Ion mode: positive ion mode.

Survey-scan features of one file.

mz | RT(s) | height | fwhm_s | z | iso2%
204.087 | 56 | 4.3e1 | 3 | - | -
945.269 | 56 | 3.0e1 | 2 | - | -
351.071 | 56 | 1.9e1 | 6 | - | -
576.095 | 57 | 7.6e1 | 5 | - | -
219.096 | 57 | 5.7e1 | 2 | - | -
381.551 | 57 | 5.7e1 | 4 | - | -
360.154 | 57 | 3.4e1 | 3 | - | -
396.034 | 57 | 5.9e1 | 8 | - | -
514.125 | 57 | 5.4e1 | 3 | - | -
106.051 | 57 | 2.2e1 | 5 | - | -
797.126 | 58 | 6.3e1 | 5 | - | -
837.133 | 58 | 5.7e1 | 4 | - | -
1543.356 | 58 | 5.5e1 | 4 | - | -
805.186 | 58 | 4.5e1 | 4 | - | -
1201.230 | 58 | 6.3e1 | 4 | - | -
799.130 | 58 | 4.8e1 | 3 | - | -
1239.180 | 58 | 3.6e1 | 4 | - | -
130.091 | 58 | 2.7e1 | 4 | - | -
455.006 | 59 | 5.1e1 | 4 | - | -
776.103 | 59 | 3.3e1 | 8 | - | -
229.158 | 59 | 3.1e1 | 4 | - | -
105.110 | 59 | 1.8e1 | 3 | - | -
519.004 | 60 | 4.4e1 | 7 | - | -
843.143 | 60 | 2.6e1 | 3 | - | -
1375.103 | 60 | 1.3e1 | 2 | - | -
543.117 | 61 | 2.5e1 | 3 | - | -
569.928 | 61 | 1.6e1 | 5 | - | -
495.011 | 61 | 4.5e1 | 9 | - | -
463.067 | 61 | 2.5e1 | 6 | - | -
174.887 | 62 | 3.0e1 | 4 | - | -
184.075 | 62 | 1.7e1 | 7 | - | -
105.109 | 62 | 1.4e1 | 6 | - | -
435.014 | 62 | 1.3e1 | 4 | - | -
261.044 | 62 | 4.3e1 | 7 | - | -
433.012 | 62 | 2.2e1 | 6 | - | -
397.040 | 62 | 2.2e1 | 7 | - | -
258.110 | 62 | 1.4e1 | 4 | - | -
189.034 | 63 | 1.9e1 | 5 | - | -
222.939 | 63 | 1.3e1 | 5 | - | -
138.053 | 64 | 2.2e1 | 5 | - | -
279.043 | 64 | 1.7e1 | 5 | - | -
348.070 | 64 | 2.8e1 | 8 | - | -
205.955 | 65 | 2.1e1 | 4 | - | -
264.021 | 65 | 3.2e1 | 8 | - | -
314.972 | 65 | 2.1e1 | 7 | - | -
277.965 | 67 | 5.8e1 | 9 | - | -
157.015 | 67 | 3.9e1 | 3 | - | -
368.000 | 68 | 1.3e1 | 4 | - | -
543.118 | 68 | 2.6e1 | 4 | - | -
113.968 | 68 | 1.7e1 | 2 | - | -
169.013 | 69 | 3.8e1 | 6 | - | -
143.033 | 70 | 2.4e1 | 12 | - | -
258.110 | 70 | 1.3e1 | 3 | - | -
125.023 | 71 | 1.2e1 | 6 | - | -
325.043 | 72 | 3.9e1 | 2 | - | -
276.117 | 72 | 5.9e1 | 4 | - | -
113.965 | 73 | 2.2e1 | 6 | - | -
383.079 | 74 | 3.4e1 | 5 | - | -
141.961 | 74 | 3.2e1 | 9 | - | -
365.108 | 74 | 3.0e1 | 5 | - | -
259.962 | 75 | 2.1e1 | 3 | - | -
113.961 | 75 | 1.6e1 | 6 | - | -
128.952 | 76 | 2.0e1 | 10 | - | -
152.058 | 77 | 5.2e1 | 4 | - | -
217.952 | 77 | 1.3e1 | 4 | - | -
101.021 | 78 | 2.0e1 | 8 | - | -
406.988 | 78 | 1.7e1 | 3 | - | -
115.040 | 79 | 3.9e1 | 5 | - | -
157.015 | 79 | 2.9e1 | 9 | - | -
129.022 | 79 | 2.0e1 | 4 | - | -
136.058 | 79 | 5.4e1 | 5 | - | -
127.036 | 79 | 2.7e1 | 4 | - | -
365.083 | 80 | 2.6e1 | 4 | - | -
124.041 | 80 | 2.9e1 | 3 | - | -
158.962 | 80 | 2.6e1 | 12 | - | -
143.033 | 80 | 2.3e1 | 6 | - | -
185.009 | 81 | 6.8e1 | 6 | - | -
113.965 | 82 | 2.6e1 | 13 | - | -
189.039 | 84 | 2.2e1 | 3 | - | -
130.966 | 84 | 2.1e1 | 6 | - | -
141.956 | 84 | 3.5e1 | 11 | - | -
104.055 | 85 | 4.9e1 | 6 | - | -
419.971 | 86 | 1.8e1 | 6 | - | -
111.005 | 86 | 1.6e1 | 3 | - | -
492.176 | 86 | 1.4e1 | 4 | - | -
307.073 | 87 | 3.9e1 | 4 | - | -
158.961 | 87 | 2.6e1 | 3 | - | -
588.066 | 87 | 1.4e1 | 4 | - | -
256.128 | 88 | 1.3e1 | 4 | - | -
185.011 | 88 | 2.3e1 | 6 | - | -
147.074 | 89 | 1.8e1 | 3 | - | -
449.974 | 90 | 4.7e1 | 8 | - | -
449.969 | 90 | 5.8e1 | 5 | - | -
125.024 | 90 | 4.2e1 | 9 | - | -
227.018 | 90 | 3.9e1 | 6 | - | -
158.963 | 90 | 2.4e1 | 4 | - | -
452.994 | 90 | 2.1e1 | 9 | - | -
426.015 | 90 | 1.3e1 | 4 | - | -
143.032 | 91 | 4.7e1 | 3 | - | -
148.061 | 91 | 3.8e1 | 8 | - | -
113.023 | 91 | 4.7e1 | 7 | - | -
140.005 | 91 | 2.5e1 | 5 | - | -
222.059 | 92 | 5.6e1 | 6 | - | -
141.016 | 92 | 3.4e1 | 7 | - | -
589.064 | 92 | 2.0e1 | 11 | - | -
193.030 | 92 | 1.6e1 | 5 | - | -
157.012 | 93 | 6.9e1 | 10 | - | -
451.982 | 93 | 1.9e1 | 7 | - | -
289.987 | 93 | 1.7e1 | 7 | - | -
588.048 | 93 | 1.7e1 | 6 | - | -
111.008 | 93 | 6.0e1 | 8 | - | -
230.992 | 93 | 5.7e1 | 8 | - | -
440.988 | 93 | 5.2e1 | 6 | - | -
215.018 | 93 | 4.5e1 | 6 | - | -
147.029 | 93 | 3.7e1 | 10 | - | -
263.956 | 93 | 3.7e1 | 7 | - | -
439.996 | 94 | 4.0e1 | 7 | - | -
147.026 | 94 | 3.8e1 | 3 | - | -
201.955 | 94 | 3.4e1 | 8 | - | -
409.016 | 94 | 2.4e1 | 7 | - | -
544.071 | 94 | 1.4e1 | 3 | - | -
189.125 | 94 | 1.8e1 | 4 | - | -
406.141 | 95 | 1.6e1 | 5 | - | -
128.947 | 95 | 1.9e1 | 5 | - | -
104.102 | 95 | 1.5e1 | 3 | - | -
307.080 | 96 | 2.9e1 | 5 | - | -
189.041 | 96 | 2.1e1 | 5 | - | -
113.966 | 97 | 2.6e1 | 4 | - | -
229.157 | 98 | 3.3e1 | 14 | - | -
277.032 | 98 | 2.1e1 | 5 | - | -
104.106 | 100 | 1.4e1 | 5 | - | -
157.011 | 100 | 1.3e1 | 6 | - | -
228.966 | 101 | 3.4e1 | 6 | - | -
673.180 | 101 | 3.3e1 | 8 | - | -
346.120 | 101 | 1.5e1 | 4 | - | -
338.087 | 101 | 2.3e1 | 4 | - | -
117.938 | 101 | 1.4e1 | 5 | - | -
130.965 | 102 | 2.6e1 | 5 | - | -
337.590 | 102 | 2.6e1 | 8 | - | -
141.959 | 104 | 4.9e1 | 18 | - | -
143.036 | 105 | 1.8e1 | 5 | - | -
170.080 | 105 | 3.7e1 | 6 | - | -
292.138 | 106 | 2.5e1 | 4 | - | -
152.076 | 106 | 1.4e1 | 5 | - | -
128.952 | 107 | 2.3e1 | 10 | - | -
121.066 | 107 | 5.8e1 | 5 | - | -
696.073 | 108 | 4.1e1 | 3 | - | -
313.575 | 108 | 2.4e1 | 4 | - | -
360.136 | 108 | 1.8e1 | 4 | - | -
278.567 | 108 | 1.8e1 | 3 | - | -
138.999 | 108 | 1.4e1 | 3 | - | -
385.084 | 108 | 5.4e1 | 4 | - | -
190.075 | 108 | 1.6e1 | 4 | - | -
106.047 | 109 | 1.3e1 | 3 | - | -
229.154 | 110 | 6.5e1 | 9 | - | -
130.969 | 110 | 2.9e1 | 8 | - | -
205.028 | 111 | 2.7e1 | 4 | - | -
148.053 | 111 | 1.9e1 | 5 | - | -
615.160 | 112 | 7.1e1 | 3 | - | -
119.049 | 112 | 6.1e1 | 4 | - | -
524.194 | 112 | 2.2e1 | 4 | - | -
184.087 | 112 | 1.8e1 | 3 | - | -
152.059 | 113 | 6.9e1 | 4 | 1 | -
275.560 | 113 | 2.9e1 | 4 | - | -
486.116 | 113 | 2.2e1 | 4 | - | -
189.955 | 114 | 4.8e1 | 4 | - | -
275.022 | 114 | 3.8e1 | 3 | - | -
219.133 | 114 | 3.7e1 | 4 | - | -
450.200 | 114 | 1.6e1 | 3 | - | -
219.047 | 114 | 2.6e1 | 7 | - | -
113.964 | 115 | 4.4e1 | 20 | - | -
142.051 | 115 | 2.1e1 | 3 | - | -
118.088 | 115 | 1.3e1 | 3 | - | -
145.015 | 115 | 1.3e1 | 5 | - | -
170.045 | 116 | 6.5e1 | 4 | - | -
159.026 | 116 | 2.7e1 | 6 | - | -
169.012 | 116 | 5.0e1 | 5 | - | -
130.971 | 117 | 2.4e1 | 4 | - | -
133.105 | 118 | 6.1e1 | 4 | - | -
121.065 | 118 | 2.5e1 | 3 | - | -
247.130 | 119 | 3.0e1 | 5 | - | -
145.931 | 120 | 1.4e1 | 12 | - | -
158.962 | 120 | 6.2e1 | 8 | - | -
141.962 | 120 | 5.2e1 | 8 | - | -
241.157 | 120 | 4.4e1 | 9 | - | -
702.134 | 120 | 1.6e1 | 4 | - | -
175.106 | 120 | 1.3e1 | 4 | - | -
239.104 | 125 | 1.7e1 | 3 | - | -
130.044 | 125 | 1.4e1 | 6 | - | -
261.146 | 126 | 4.1e1 | 4 | - | -
141.960 | 128 | 4.9e1 | 10 | - | -
171.029 | 128 | 1.7e1 | 4 | - | -
307.077 | 128 | 1.7e1 | 11 | - | -
186.954 | 128 | 2.6e1 | 4 | - | -
275.103 | 128 | 1.5e1 | 3 | - | -
128.951 | 130 | 4.5e1 | 16 | - | -
203.138 | 130 | 2.4e1 | 4 | - | -
478.109 | 130 | 2.4e1 | 4 | - | -
123.040 | 130 | 1.9e1 | 3 | - | -
130.967 | 131 | 4.2e1 | 9 | - | -
